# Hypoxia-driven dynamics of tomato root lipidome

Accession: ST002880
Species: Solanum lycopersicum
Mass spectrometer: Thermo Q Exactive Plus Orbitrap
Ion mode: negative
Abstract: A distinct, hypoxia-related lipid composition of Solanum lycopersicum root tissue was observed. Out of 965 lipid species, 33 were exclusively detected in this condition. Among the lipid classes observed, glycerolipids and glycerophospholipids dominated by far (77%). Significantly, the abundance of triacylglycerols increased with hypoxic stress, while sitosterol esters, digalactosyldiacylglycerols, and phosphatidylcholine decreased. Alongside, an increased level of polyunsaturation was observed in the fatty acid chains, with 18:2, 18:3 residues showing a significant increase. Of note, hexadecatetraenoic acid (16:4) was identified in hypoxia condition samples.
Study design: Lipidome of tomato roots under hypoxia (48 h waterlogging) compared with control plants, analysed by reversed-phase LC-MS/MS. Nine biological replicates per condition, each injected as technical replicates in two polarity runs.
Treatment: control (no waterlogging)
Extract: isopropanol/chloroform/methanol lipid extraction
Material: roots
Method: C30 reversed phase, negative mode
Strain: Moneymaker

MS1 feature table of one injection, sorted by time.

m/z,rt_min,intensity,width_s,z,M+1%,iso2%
113.0237,1.31,8.1e4,11,-,-,-
305.0484,1.34,1.1e5,17,-,-,-
277.1445,1.34,7.9e4,20,-,-,-
147.9200,1.34,6.3e4,35,-,-,-
134.8936,1.36,3.4e5,12,-,-,-
350.0462,1.36,3.0e5,17,-,-,-
265.0038,1.36,1.0e5,14,-,-,-
423.2213,1.36,6.7e4,15,-,-,-
265.1246,1.36,6.5e4,11,-,-,-
113.9248,1.39,3.1e5,19,-,-,-
229.1805,1.39,7.8e4,23,-,-,-
481.2021,1.39,7.3e4,8,-,-,-
410.0709,1.43,1.1e5,12,-,-,-
414.0762,1.43,9.1e4,17,1,38,-
315.2540,1.43,7.6e4,13,-,-,-
425.2159,1.44,1.0e5,19,-,-,-
302.0463,1.46,4.9e5,17,1,12,-
353.2003,1.46,2.7e5,10,-,-,-
258.0569,1.46,7.8e4,15,-,-,-
286.0513,1.46,7.1e4,11,-,-,-
257.0486,1.48,3.7e5,18,1,10,-
226.9780,1.48,2.9e5,117,-,-,-
112.9874,1.48,1.1e5,16,-,-,-
128.0339,1.51,8.3e4,11,-,-,-
235.9257,1.53,3.0e5,6,-,-,-
131.9143,1.53,2.9e5,22,-,-,-
112.9802,1.53,1.2e5,22,-,-,-
251.1650,1.53,7.5e4,5,-,-,-
225.8968,1.55,1.7e5,5,-,-,-
397.2264,1.55,1.6e5,7,1,20,-
215.8679,1.55,1.3e5,6,-,-,-
112.9445,1.55,9.2e4,10,-,-,-
217.8650,1.55,8.3e4,6,-,-,-
134.9205,1.55,7.0e4,12,-,-,-
142.9277,1.57,4.2e5,26,-,-,-
562.3148,1.57,2.9e5,30,1,30,-
316.0618,1.57,2.2e5,18,1,16,-
144.9279,1.57,6.3e4,22,-,-,-
393.1043,1.61,9.4e4,7,-,-,-
134.9204,1.61,6.7e4,5,-,-,-
231.9312,1.62,4.8e5,4,-,-,-
215.8679,1.62,3.0e5,4,-,-,-
587.3656,1.62,2.3e5,5,1,27,-
225.8968,1.62,2.2e5,4,-,-,-
217.8649,1.62,2.2e5,4,-,-,-
132.8666,1.62,2.0e5,5,-,-,-
251.1652,1.62,1.6e5,4,-,-,-
146.9374,1.62,1.5e5,4,-,-,-
295.2276,1.62,1.3e5,17,-,-,-
249.1494,1.62,1.2e5,17,-,-,-
326.1876,1.62,1.1e5,36,-,-,-
207.8361,1.62,1.1e5,4,-,-,-
136.8619,1.62,8.7e4,5,-,-,-
187.9410,1.62,6.3e4,54,-,-,-
441.2528,1.62,6.3e4,10,-,-,-
142.9277,1.65,3.7e5,4,-,-,-
293.3377,1.65,9.0e4,9,-,-,-
118.9228,1.68,4.2e5,12,-,-,-
474.2624,1.68,3.7e5,21,1,26,-
149.9357,1.68,2.7e5,15,-,-,-
113.0226,1.68,1.2e5,5,-,-,-
113.9248,1.69,4.3e5,6,-,-,-
233.1543,1.69,3.8e5,23,1,20,-
115.9151,1.69,6.3e4,5,-,-,-
309.1741,1.70,4.6e5,16,1,14,-
271.0644,1.70,1.5e5,18,-,-,-
312.1720,1.70,1.4e5,17,1,11,-
415.3178,1.70,1.1e5,14,1,28,-
117.9237,1.70,8.4e4,74,-,-,-
101.9322,1.71,2.1e5,34,-,-,-
130.9277,1.71,1.5e5,77,-,-,-
291.1604,1.71,1.3e5,22,-,-,-
231.9312,1.74,5.6e5,4,-,-,-
132.8665,1.74,2.6e5,4,-,-,-
225.8968,1.74,2.1e5,4,-,-,-
146.9374,1.74,1.8e5,4,-,-,-
251.1651,1.74,1.7e5,4,-,-,-
215.8680,1.74,1.7e5,4,-,-,-
134.8638,1.74,1.5e5,6,-,-,-
217.8649,1.74,1.0e5,5,-,-,-
249.9780,1.74,7.7e4,6,-,-,-
227.8938,1.74,7.1e4,4,-,-,-
113.9875,1.76,3.8e5,94,-,-,-
112.9805,1.76,1.1e5,6,-,-,-
112.9452,1.76,1.1e5,14,-,-,-
267.1601,1.76,9.0e4,18,-,-,-
160.9172,1.77,1.6e5,23,-,-,-
221.1542,1.79,4.4e5,16,-,-,-
100.9245,1.79,3.7e5,41,-,-,-
149.9357,1.79,3.0e5,19,-,-,-
117.9177,1.79,3.0e5,82,-,-,-
101.9323,1.79,2.8e5,102,-,-,-
258.9007,1.79,2.1e5,87,-,-,-
115.9150,1.79,6.9e4,6,-,-,-
115.9593,1.79,6.7e4,10,-,-,-
144.9163,1.79,6.4e4,29,-,-,-
144.9781,1.79,6.2e4,10,-,-,-
297.1708,1.79,6.2e4,23,-,-,-
118.9228,1.82,4.5e5,10,-,-,-
114.9326,1.82,2.5e5,92,-,-,-
